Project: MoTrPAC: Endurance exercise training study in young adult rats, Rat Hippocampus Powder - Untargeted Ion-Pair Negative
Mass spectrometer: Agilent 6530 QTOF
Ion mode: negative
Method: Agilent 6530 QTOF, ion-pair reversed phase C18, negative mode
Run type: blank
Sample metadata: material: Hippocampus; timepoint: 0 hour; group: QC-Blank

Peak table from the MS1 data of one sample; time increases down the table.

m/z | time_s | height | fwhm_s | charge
629.992 | 727 | 1.4e3 | 16 | -
511.016 | 727 | 1.4e3 | 11 | -
592.953 | 727 | 1.0e3 | 16 | -
550.962 | 727 | 9.7e2 | 9 | -
595.926 | 727 | 8.6e2 | 5 | -
633.034 | 727 | 8.1e2 | 10 | -
516.965 | 727 | 8.0e2 | 39 | -
751.009 | 727 | 7.2e2 | 10 | -
377.967 | 728 | 1.8e3 | 5 | -
425.972 | 728 | 1.5e3 | 9 | -
583.962 | 728 | 1.5e3 | 10 | -
665.963 | 728 | 1.3e3 | 8 | -
744.993 | 728 | 1.3e3 | 7 | -
705.980 | 728 | 1.3e3 | 9 | -
556.976 | 728 | 1.3e3 | 16 | -
703.007 | 728 | 1.3e3 | 7 | -
747.968 | 728 | 1.2e3 | 4 | -
541.973 | 728 | 1.2e3 | 9 | -
340.998 | 728 | 1.1e3 | 5 | -
720.979 | 728 | 9.5e2 | 11 | -
483.959 | 728 | 8.6e2 | 5 | -
704.987 | 728 | 7.9e2 | 12 | -
710.997 | 728 | 7.7e2 | 16 | -
625.949 | 728 | 7.7e2 | 7 | -
711.997 | 728 | 7.3e2 | 15 | -
380.940 | 728 | 6.8e2 | 10 | -
547.991 | 729 | 1.8e3 | 11 | 1
621.001 | 729 | 1.8e3 | 7 | 1
623.975 | 729 | 1.7e3 | 7 | -
501.959 | 729 | 1.4e3 | 8 | -
301.981 | 729 | 1.2e3 | 11 | -
352.246 | 729 | 9.3e2 | 17 | -
785.004 | 729 | 8.1e2 | 9 | -
386.961 | 729 | 7.9e2 | 11 | -
738.977 | 729 | 7.4e2 | 9 | -
498.983 | 730 | 1.9e3 | 7 | -
243.900 | 730 | 1.2e3 | 9 | -
668.937 | 730 | 1.0e3 | 8 | -
565.964 | 730 | 8.5e2 | 8 | -
632.963 | 730 | 8.4e2 | 14 | -
222.952 | 730 | 8.3e2 | 17 | -
310.903 | 731 | 1.3e3 | 14 | -
459.971 | 731 | 1.0e3 | 8 | -
586.936 | 731 | 8.9e2 | 7 | -
558.965 | 731 | 7.7e2 | 9 | -
498.987 | 732 | 1.5e3 | 9 | -
62.986 | 732 | 8.3e2 | 11 | -
234.976 | 732 | 8.3e2 | 14 | -
280.159 | 733 | 9.0e2 | 31 | -
480.987 | 734 | 1.6e3 | 14 | -
395.884 | 734 | 1.5e3 | 5 | -
343.262 | 734 | 1.2e3 | 7 | -
735.793 | 734 | 1.0e3 | 15 | -
604.978 | 734 | 8.3e2 | 13 | -
680.963 | 734 | 8.3e2 | 13 | -
119.036 | 735 | 2.0e3 | 6 | -
389.242 | 735 | 1.9e3 | 9 | -
383.291 | 735 | 1.1e3 | 9 | -
283.265 | 735 | 1.1e3 | 29 | -
424.049 | 735 | 8.5e2 | 8 | -
308.997 | 735 | 8.1e2 | 17 | -
398.983 | 735 | 6.8e2 | 26 | -
650.815 | 736 | 1.1e3 | 16 | -
565.837 | 736 | 9.7e2 | 22 | -
346.297 | 736 | 7.2e2 | 7 | -
367.331 | 736 | 7.0e2 | 7 | -
505.006 | 737 | 1.4e3 | 17 | -
427.354 | 737 | 1.4e3 | 7 | -
1075.704 | 737 | 8.4e2 | 17 | -
262.977 | 738 | 1.8e3 | 8 | -
541.197 | 738 | 9.3e2 | 9 | -
276.991 | 740 | 1.3e3 | 9 | -
380.281 | 740 | 8.8e2 | 5 | -
990.724 | 741 | 1.1e3 | 14 | -
820.770 | 741 | 8.6e2 | 26 | -
210.150 | 743 | 9.3e2 | 6 | -
408.055 | 743 | 7.9e2 | 7 | -
905.747 | 744 | 1.3e3 | 15 | -
1160.677 | 744 | 9.5e2 | 11 | -
245.895 | 744 | 8.5e2 | 18 | -
429.013 | 744 | 8.4e2 | 18 | -
486.875 | 745 | 1.5e3 | 21 | -
591.039 | 746 | 7.4e2 | 12 | -
589.030 | 746 | 6.8e2 | 8 | -
392.975 | 747 | 8.9e2 | 35 | -
924.126 | 748 | 1.8e3 | 6 | 1
1179.055 | 748 | 1.4e3 | 6 | -
1094.082 | 748 | 1.1e3 | 8 | -
833.129 | 748 | 7.7e2 | 6 | -
1009.105 | 749 | 1.1e3 | 7 | -
839.149 | 749 | 1.0e3 | 8 | -
556.987 | 749 | 9.4e2 | 9 | -
748.151 | 749 | 8.6e2 | 5 | -
593.024 | 750 | 8.3e2 | 8 | -
243.899 | 751 | 1.0e3 | 14 | -
308.998 | 751 | 7.7e2 | 13 | -
161.913 | 755 | 1.2e3 | 12 | -
613.020 | 755 | 9.0e2 | 14 | -
657.033 | 755 | 8.8e2 | 9 | -
230.986 | 755 | 7.7e2 | 15 | -
447.028 | 755 | 7.6e2 | 10 | -
589.020 | 755 | 6.9e2 | 12 | -
587.015 | 756 | 1.1e3 | 14 | -
559.188 | 756 | 9.9e2 | 8 | -
655.042 | 757 | 8.4e2 | 7 | -
547.023 | 758 | 1.0e3 | 8 | -
753.041 | 758 | 8.4e2 | 9 | -
729.037 | 758 | 7.4e2 | 11 | -
709.028 | 758 | 7.2e2 | 8 | -
595.023 | 759 | 1.0e3 | 15 | -
667.031 | 760 | 8.2e2 | 22 | -
423.001 | 760 | 7.1e2 | 5 | -
484.374 | 761 | 1.3e3 | 7 | -
609.032 | 762 | 9.7e2 | 7 | -
347.011 | 762 | 9.5e2 | 15 | -
607.034 | 762 | 7.6e2 | 12 | -
693.013 | 763 | 7.9e2 | 10 | -
472.004 | 764 | 1.7e3 | 64 | -
673.043 | 765 | 1.2e3 | 7 | -
680.972 | 765 | 1.1e3 | 8 | -
505.018 | 765 | 9.7e2 | 12 | -
709.017 | 765 | 9.5e2 | 5 | -
665.024 | 765 | 7.8e2 | 7 | -
463.019 | 766 | 1.1e3 | 12 | -
657.042 | 766 | 1.0e3 | 12 | -
63.993 | 766 | 9.2e2 | 12 | -
615.024 | 766 | 8.4e2 | 9 | -
614.039 | 766 | 8.1e2 | 14 | -
791.035 | 766 | 7.7e2 | 7 | -
467.016 | 766 | 7.7e2 | 10 | -
543.030 | 767 | 9.7e2 | 19 | -
343.260 | 767 | 9.2e2 | 11 | -
326.989 | 767 | 9.2e2 | 19 | -
687.028 | 767 | 8.3e2 | 6 | -
103.976 | 767 | 6.8e2 | 9 | -
675.024 | 768 | 1.3e3 | 20 | -
305.024 | 768 | 1.1e3 | 11 | -
721.013 | 768 | 9.5e2 | 7 | -
715.044 | 768 | 9.2e2 | 4 | -
479.030 | 768 | 9.2e2 | 6 | -
493.015 | 768 | 8.7e2 | 9 | -
655.028 | 768 | 8.6e2 | 10 | -
743.040 | 768 | 8.0e2 | 10 | -
547.013 | 768 | 6.8e2 | 13 | -
513.994 | 769 | 1.2e3 | 18 | -
689.033 | 769 | 1.2e3 | 15 | -
577.033 | 769 | 1.1e3 | 12 | -
565.031 | 769 | 1.0e3 | 10 | -
657.030 | 769 | 9.8e2 | 6 | -
751.018 | 769 | 8.9e2 | 12 | -
707.038 | 769 | 8.5e2 | 15 | -
743.053 | 769 | 7.3e2 | 12 | -
567.034 | 769 | 7.2e2 | 5 | -
503.025 | 769 | 7.1e2 | 9 | -
659.037 | 770 | 1.1e3 | 14 | -
679.040 | 770 | 8.9e2 | 16 | -
813.051 | 770 | 8.2e2 | 9 | -
663.036 | 771 | 1.4e3 | 12 | -
749.063 | 771 | 1.2e3 | 10 | -
474.234 | 771 | 9.9e2 | 6 | -
583.031 | 771 | 9.8e2 | 17 | -
255.233 | 771 | 9.8e2 | 10 | -
395.148 | 771 | 9.6e2 | 18 | -
608.046 | 771 | 8.5e2 | 5 | -
389.999 | 772 | 1.2e3 | 23 | -
759.027 | 772 | 1.2e3 | 12 | -
769.034 | 772 | 1.1e3 | 9 | -
603.033 | 772 | 1.1e3 | 8 | -
597.029 | 772 | 1.0e3 | 8 | -
423.002 | 772 | 1.0e3 | 5 | -
513.030 | 772 | 9.7e2 | 11 | -
515.031 | 772 | 7.0e2 | 4 | -
827.062 | 772 | 6.9e2 | 7 | -
425.338 | 773 | 1.8e3 | 8 | -
431.288 | 773 | 1.6e3 | 7 | -
473.004 | 773 | 1.3e3 | 19 | -
799.037 | 773 | 7.9e2 | 9 | -
563.021 | 774 | 1.1e3 | 32 | -
777.046 | 774 | 1.1e3 | 14 | -
607.023 | 774 | 1.1e3 | 13 | -
667.043 | 774 | 1.0e3 | 14 | -
586.054 | 774 | 9.7e2 | 11 | -
401.338 | 775 | 2.0e3 | 5 | -
685.034 | 775 | 1.3e3 | 13 | -
749.038 | 775 | 1.0e3 | 9 | -
826.014 | 775 | 1.0e3 | 8 | -
587.034 | 775 | 9.0e2 | 6 | -
855.038 | 775 | 8.8e2 | 7 | -
556.981 | 775 | 8.7e2 | 10 | -
567.028 | 775 | 8.2e2 | 5 | -
665.029 | 776 | 1.3e3 | 10 | -
589.035 | 776 | 1.3e3 | 11 | -
400.246 | 776 | 1.1e3 | 6 | -
739.022 | 776 | 1.1e3 | 9 | -
701.027 | 776 | 1.0e3 | 16 | 1
717.040 | 776 | 1.0e3 | 15 | -
831.045 | 776 | 9.9e2 | 11 | -
660.034 | 776 | 8.5e2 | 13 | -
394.295 | 776 | 8.1e2 | 4 | -
907.053 | 776 | 7.8e2 | 12 | -
